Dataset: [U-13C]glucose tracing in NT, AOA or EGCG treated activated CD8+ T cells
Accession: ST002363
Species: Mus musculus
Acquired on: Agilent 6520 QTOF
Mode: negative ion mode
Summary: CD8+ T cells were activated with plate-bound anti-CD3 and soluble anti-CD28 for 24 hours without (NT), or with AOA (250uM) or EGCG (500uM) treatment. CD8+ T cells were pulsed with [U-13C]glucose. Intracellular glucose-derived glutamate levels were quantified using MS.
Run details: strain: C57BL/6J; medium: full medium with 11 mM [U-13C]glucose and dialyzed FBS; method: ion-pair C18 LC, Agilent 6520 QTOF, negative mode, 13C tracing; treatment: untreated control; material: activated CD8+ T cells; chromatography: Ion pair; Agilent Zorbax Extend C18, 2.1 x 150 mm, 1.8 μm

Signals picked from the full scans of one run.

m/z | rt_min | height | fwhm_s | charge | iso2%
696.764 | 6.42 | 1.7e4 | 2 | 1 | 8
554.823 | 6.42 | 1.5e4 | 2 | - | -
718.745 | 6.42 | 1.1e4 | 3 | - | -
674.782 | 6.42 | 9.9e3 | 2 | - | -
816.723 | 6.42 | 9.8e3 | 2 | 1 | 9
838.705 | 6.42 | 5.9e3 | 3 | 1 | -
794.740 | 6.42 | 5.4e3 | 2 | - | -
516.824 | 6.42 | 4.8e3 | 2 | - | -
625.794 | 6.42 | 4.7e3 | 2 | - | -
636.781 | 6.42 | 4.6e3 | 3 | 1 | -
68.996 | 6.44 | 3.4e4 | 13 | - | -
299.069 | 6.44 | 6.3e4 | 3 | 1 | 3
446.975 | 6.45 | 7.5e3 | 3 | - | -
124.007 | 6.45 | 7.1e3 | 3 | - | -
379.146 | 6.46 | 2.1e5 | 2 | 1 | 3
185.076 | 6.46 | 1.2e5 | 3 | - | -
378.147 | 6.46 | 7.0e4 | 2 | - | -
231.081 | 6.46 | 4.3e4 | 3 | 1 | 3
92.034 | 6.46 | 3.4e4 | 3 | - | -
118.041 | 6.46 | 1.6e4 | 3 | - | -
123.048 | 6.46 | 1.4e4 | 3 | - | -
167.065 | 6.46 | 1.3e4 | 3 | - | -
395.105 | 6.46 | 9.4e3 | 2 | 1 | 8
149.055 | 6.46 | 7.2e3 | 3 | - | -
184.072 | 6.46 | 7.0e3 | 3 | - | -
61.021 | 6.46 | 6.9e3 | 3 | - | -
377.144 | 6.46 | 6.9e3 | 2 | - | -
74.024 | 6.46 | 5.3e3 | 3 | - | -
283.054 | 6.46 | 3.9e5 | 4 | 1 | 2
223.050 | 6.46 | 8.9e4 | 3 | 1 | 2
282.049 | 6.46 | 2.1e4 | 4 | - | -
220.049 | 6.46 | 1.6e4 | 3 | - | -
436.070 | 6.46 | 5.5e3 | 3 | - | -
221.053 | 6.46 | 2.6e5 | 3 | - | -
105.037 | 6.46 | 6.3e3 | 3 | - | -
222.048 | 6.46 | 6.1e3 | 3 | - | -
292.069 | 6.48 | 5.1e4 | 3 | 1 | -
295.078 | 6.48 | 1.2e4 | 3 | 1 | -
294.075 | 6.48 | 2.2e4 | 3 | - | -
111.020 | 6.48 | 8.6e3 | 4 | - | -
